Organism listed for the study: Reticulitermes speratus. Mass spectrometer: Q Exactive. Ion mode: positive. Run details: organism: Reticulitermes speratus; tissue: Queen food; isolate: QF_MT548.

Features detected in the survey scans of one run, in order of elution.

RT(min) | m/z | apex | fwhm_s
4.59 | 315.9963 | 3.0e4 | 8
4.59 | 304.9143 | 3.0e4 | 29
4.59 | 286.8917 | 2.7e4 | 12
4.59 | 316.9482 | 2.6e4 | 12
4.62 | 230.2479 | 6.8e4 | 12
4.62 | 312.2166 | 2.8e4 | 8
4.62 | 492.7492 | 2.7e4 | 29
4.65 | 304.3063 | 1.1e5 | 30
4.65 | 304.1856 | 6.7e4 | 17
4.65 | 287.2732 | 2.8e4 | 21
4.65 | 439.8915 | 2.7e4 | 92
4.65 | 318.1536 | 2.6e4 | 65
4.65 | 287.1659 | 2.3e4 | 32
4.68 | 344.0342 | 2.5e4 | 54
4.72 | 676.2980 | 2.4e4 | 62
4.75 | 630.3639 | 3.9e4 | 17
4.75 | 357.2359 | 2.7e4 | 15
4.77 | 373.9011 | 2.4e4 | 28
4.81 | 362.1652 | 4.0e4 | 10
4.81 | 352.1797 | 3.9e4 | 18
4.84 | 304.1904 | 8.2e4 | 12
4.84 | 304.3017 | 7.4e4 | 9
4.84 | 244.2272 | 6.9e4 | 12
4.84 | 486.1002 | 4.0e4 | 7
4.84 | 286.8917 | 2.7e4 | 11
4.84 | 250.2165 | 2.3e4 | 9
4.86 | 375.8629 | 6.6e4 | 13
4.86 | 304.2817 | 3.0e4 | 13
4.86 | 379.2491 | 2.9e4 | 41
4.86 | 387.1465 | 2.7e4 | 26
4.86 | 300.7801 | 2.4e4 | 61
4.90 | 305.8987 | 1.2e5 | 14
4.90 | 371.8504 | 8.6e4 | 11
4.90 | 318.8868 | 6.8e4 | 26
4.90 | 392.8650 | 4.8e4 | 9
4.90 | 360.9544 | 3.0e4 | 10
4.90 | 485.8348 | 2.6e4 | 12
4.90 | 460.7814 | 2.4e4 | 12
4.90 | 279.2318 | 2.3e4 | 45
4.92 | 297.2426 | 4.1e4 | 12
4.92 | 363.7895 | 3.4e4 | 11
4.92 | 445.8432 | 2.7e4 | 11
4.92 | 344.9676 | 2.5e4 | 32
4.92 | 431.7778 | 2.3e4 | 61
4.95 | 251.1278 | 1.3e5 | 11
4.95 | 304.2936 | 5.4e4 | 30
4.95 | 288.2532 | 2.6e4 | 7
4.95 | 502.3381 | 2.4e4 | 9
4.98 | 239.1279 | 4.5e4 | 13
5.01 | 311.0554 | 4.5e4 | 9
5.01 | 295.1905 | 2.6e4 | 7
5.01 | 285.1482 | 2.3e4 | 8
5.04 | 259.0787 | 3.9e4 | 171
5.10 | 373.1908 | 1.0e5 | 10
5.10 | 304.3077 | 6.5e4 | 14
5.10 | 304.2819 | 2.9e4 | 23
5.13 | 354.1598 | 7.0e4 | 8
5.13 | 313.1333 | 4.9e4 | 8
5.13 | 295.1101 | 4.5e4 | 10
5.13 | 473.1163 | 3.6e4 | 7
5.13 | 324.2172 | 3.4e4 | 19
5.13 | 229.1798 | 2.3e4 | 41
5.16 | 305.8987 | 8.5e4 | 7
5.16 | 441.0410 | 7.4e4 | 9
5.16 | 315.9962 | 4.6e4 | 7
5.16 | 369.9284 | 3.3e4 | 10
5.24 | 386.2091 | 4.5e4 | 9
5.24 | 332.2793 | 3.9e4 | 15
5.24 | 288.2531 | 2.7e4 | 9
5.31 | 329.1960 | 3.1e4 | 11
5.34 | 311.2474 | 9.6e4 | 9
5.37 | 305.8987 | 1.0e5 | 13
5.37 | 236.2220 | 2.9e4 | 13
5.40 | 342.9676 | 6.9e4 | 15
5.40 | 305.3016 | 4.6e4 | 15
5.43 | 347.8166 | 3.1e4 | 18
5.43 | 525.7734 | 2.6e4 | 9
5.43 | 353.8808 | 2.6e4 | 27
5.43 | 334.8714 | 2.5e4 | 9
5.46 | 304.2980 | 9.7e4 | 20
5.46 | 304.3068 | 6.6e4 | 30
5.46 | 223.0636 | 4.6e4 | 15
5.46 | 332.1197 | 3.5e4 | 13
5.49 | 511.8296 | 4.8e4 | 18
5.49 | 253.1221 | 2.4e4 | 47
5.52 | 294.2066 | 5.8e4 | 11
5.52 | 423.7768 | 2.3e4 | 70
5.61 | 304.1943 | 7.4e4 | 34
5.61 | 343.1647 | 3.5e4 | 219
5.61 | 477.2235 | 3.3e4 | 75
5.64 | 342.9673 | 8.6e4 | 12
5.64 | 375.8628 | 8.2e4 | 18
5.64 | 417.8467 | 7.9e4 | 9
5.64 | 318.8869 | 7.7e4 | 14
5.64 | 285.8934 | 5.8e4 | 13
5.64 | 435.9204 | 4.4e4 | 24
5.64 | 485.8344 | 4.2e4 | 14
5.64 | 246.8618 | 3.9e4 | 12
5.64 | 315.9961 | 3.6e4 | 12
5.64 | 463.8664 | 2.6e4 | 12
